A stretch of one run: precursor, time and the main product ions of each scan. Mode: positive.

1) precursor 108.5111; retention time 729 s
n;Peak m/z;I
1;86.9960;100.0
2;96.0017;28.9
3;105.0078;19.7
4;95.0029;12.6
5;91.0027;9.7
6;96.9888;8.9
7;86.0005;8.3
8;106.0060;8.0
9;99.9423;7.1
10;87.0195;3.1

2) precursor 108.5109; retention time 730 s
n;Peak m/z;I
1;96.0022;100.0
2;86.9959;85.1
3;105.0066;19.2
4;97.9998;12.7
5;90.8945;10.7
6;85.9973;9.7
7;77.9883;9.5
8;76.9922;7.7
9;101.1288;7.5
10;82.9887;6.7

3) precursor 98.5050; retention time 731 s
n;Peak m/z;I
1;86.9958;100.0
2;97.0030;79.2
3;96.0030;75.9
4;87.9973;24.8
5;91.0020;11.4
6;78.9912;10.4
7;77.9911;8.5
8;89.9537;5.9

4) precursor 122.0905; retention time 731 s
n;Peak m/z;I
1;105.0633;100.0
2;122.0883;14.1
3;109.9365;10.8
4;99.9393;9.2
5;113.9584;7.6
6;117.9521;7.0
7;89.9333;6.7
8;79.0486;6.5
9;106.0673;6.3
10;90.9398;4.3

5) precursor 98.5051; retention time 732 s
n;Peak m/z;I
1;86.9958;100.0
2;96.0023;75.1
3;97.0017;44.8
4;95.0040;14.3
5;85.9979;10.2
6;90.9424;6.2
7;88.0025;6.0
8;87.0313;2.3

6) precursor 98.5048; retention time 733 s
n;Peak m/z;I
1;86.9963;100.0
2;96.0014;65.4
3;97.0019;47.3
4;90.9404;18.8
5;87.9960;13.8
6;77.9919;11.0
7;88.9921;5.4
8;74.9246;4.7

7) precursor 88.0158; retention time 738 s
n;Peak m/z;I
1;85.9987;100.0

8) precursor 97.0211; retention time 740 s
n;Peak m/z;I
1;86.9956;100.0
2;85.9970;16.6
3;97.0181;9.5
4;91.9287;7.3
5;84.9976;6.8
6;94.9989;5.6
7;88.9441;4.4
8;77.9896;3.4

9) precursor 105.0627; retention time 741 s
n;Peak m/z;I
1;105.0632;100.0
2;79.0473;15.2
3;93.0117;13.5
4;77.0327;8.6

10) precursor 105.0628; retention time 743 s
n;Peak m/z;I
1;105.0625;100.0
2;103.0462;18.0
3;86.0035;12.0
4;99.0180;11.3
5;90.0111;9.9
6;77.0297;7.4

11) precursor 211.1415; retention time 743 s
n;Peak m/z;I
1;211.1433;100.0
2;86.0909;19.2
3;98.0533;17.7
4;131.9225;13.8
5;194.9061;12.7
6;84.9489;10.5
7;168.9444;10.5
8;133.0274;10.1
9;99.9811;9.8
10;143.9889;9.8

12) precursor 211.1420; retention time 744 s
n;Peak m/z;I
1;211.1428;100.0
2;86.0884;22.2
3;154.0688;19.0
4;206.0556;13.1
5;152.9467;11.9
6;157.0717;11.9
7;195.1164;11.1
8;131.9226;9.9
9;167.0720;9.5
10;148.9978;8.7

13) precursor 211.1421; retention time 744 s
n;Peak m/z;I
1;211.1431;100.0
2;84.9526;28.1
3;185.0270;13.0
4;150.9372;12.3
5;126.9943;11.6
6;154.0711;11.2
7;198.9665;11.2
8;130.9415;9.1
9;197.0063;9.1
10;202.9784;9.1

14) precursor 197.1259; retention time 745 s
n;Peak m/z;I
1;197.1253;100.0
2;129.9768;12.8
3;168.1183;12.1
4;139.0396;11.7
5;150.9552;11.7
6;192.9180;11.7
7;84.9516;11.3
8;152.0591;10.9
9;158.0196;9.7
10;148.9906;9.3

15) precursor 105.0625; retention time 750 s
n;Peak m/z;I
1;105.0631;100.0
2;103.0454;9.9
3;90.0108;7.2

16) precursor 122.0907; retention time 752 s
n;Peak m/z;I
1;105.0638;100.0
2;122.0917;12.4
3;106.0663;11.7
4;79.0442;9.3
5;80.0389;3.1
6;119.0360;3.0
7;103.9913;2.8
8;88.0171;2.6

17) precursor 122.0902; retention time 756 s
n;Peak m/z;I
1;105.0633;100.0
2;122.0898;14.7
3;88.0146;4.2
4;79.0461;4.1
5;106.0644;3.7

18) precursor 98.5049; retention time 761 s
n;Peak m/z;I
1;86.9963;100.0
2;96.0019;98.6
3;85.9981;14.2
4;87.9978;12.8
5;77.9898;12.4
6;95.0050;12.4
7;94.9903;11.9

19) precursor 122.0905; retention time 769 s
n;Peak m/z;I
1;105.0625;100.0
2;122.0898;36.7
3;106.0683;13.0
4;103.0462;7.2
5;116.9613;3.5
6;90.9386;3.2
7;106.8996;2.2
8;77.0317;2.0

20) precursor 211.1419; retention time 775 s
n;Peak m/z;I
1;211.1410;100.0
2;86.0873;13.4
3;183.1471;5.4
4;201.0096;3.5
5;114.0615;3.1
6;154.0728;2.9
7;170.0105;2.6
8;98.0531;2.5
9;197.1291;2.4
10;186.9640;2.3

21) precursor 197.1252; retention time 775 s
n;Peak m/z;I
1;197.1273;100.0
2;169.1296;15.8
3;124.1049;14.5
4;98.0518;12.3
5;154.0693;11.5
6;155.0683;9.9
7;88.9592;7.8
8;176.9579;7.5
9;156.9582;7.0
10;146.9546;6.7

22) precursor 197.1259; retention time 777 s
n;Peak m/z;I
1;197.1259;100.0
2;155.0795;13.8
3;151.9820;10.9
4;154.0682;9.6
5;169.1305;9.1
6;98.0518;8.8
7;181.0879;8.8
8;163.9976;8.6
9;191.0186;8.1
10;144.0073;6.8

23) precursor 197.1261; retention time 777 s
n;Peak m/z;I
1;197.1256;100.0
2;98.0520;22.5
3;169.1323;14.1
4;154.0671;12.7
5;169.0968;7.0
6;84.9515;6.6
7;124.9993;6.4
8;161.0711;6.0
9;139.9884;5.4
10;95.0020;5.2

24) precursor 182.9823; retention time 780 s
n;Peak m/z;I
1;159.9648;100.0
2;141.9492;20.2
3;97.9608;16.8
4;177.9768;15.7
5;90.9388;15.3
6;144.9446;13.4
7;98.9698;12.7
8;148.9697;12.7
9;143.9691;11.9
10;162.0301;11.2

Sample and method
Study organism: Homo sapiens
Instrument: maXis
Study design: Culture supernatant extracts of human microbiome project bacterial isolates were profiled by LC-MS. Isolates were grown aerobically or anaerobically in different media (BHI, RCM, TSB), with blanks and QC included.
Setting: aerobic
Strain: Enterococcus faecalis S613
Method: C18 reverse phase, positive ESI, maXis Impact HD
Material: culture supernatant
Medium: tryptic soy broth
Extract: SPE, 100% methanol elution
Study: HMP cultures full set
Tags: bacteria, cultures, gut
Repository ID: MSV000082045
